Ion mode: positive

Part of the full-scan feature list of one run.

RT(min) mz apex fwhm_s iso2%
1.90 175.094 1.7e1 3 -
1.91 113.966 4.1e1 7 -
1.91 247.132 3.5e1 4 -
1.92 130.973 3.2e1 7 -
1.92 322.088 2.0e1 4 -
1.93 170.049 5.3e1 4 -
1.93 142.056 2.1e1 3 -
1.95 112.052 1.9e1 4 -
1.97 260.169 4.8e1 3 -
1.97 121.067 2.7e1 3 -
1.99 114.970 9.8e0 5 -
2.00 219.139 3.1e1 3 -
2.00 237.093 2.7e1 4 -
2.00 307.086 2.6e1 3 -
2.00 311.127 1.8e1 2 -
2.00 145.933 1.4e1 6 -
2.02 128.954 2.9e1 7 -
2.02 276.147 1.8e1 3 -
2.03 186.960 2.0e1 6 -
2.04 288.212 1.4e1 7 -
2.05 116.073 1.8e1 4 -
2.08 186.083 1.3e1 6 -
2.09 229.162 2.0e1 3 -
2.10 128.957 2.8e1 7 -
2.10 145.934 1.5e1 2 -
2.11 114.973 1.3e1 11 -
2.11 346.121 5.4e1 3 -
2.12 322.087 1.1e1 5 -
2.13 113.965 3.7e1 4 -
2.13 215.149 2.2e1 4 -
2.13 307.077 2.1e1 10 -
2.13 171.036 1.4e1 4 -
2.14 430.157 1.3e1 4 -
2.14 145.055 1.0e1 4 -
2.15 422.117 1.7e1 3 -
2.16 203.145 2.0e1 2 -
2.16 111.026 1.9e1 4 -
2.16 241.151 1.9e1 4 -
2.16 230.171 1.6e1 5 -
2.16 112.959 1.3e1 8 -
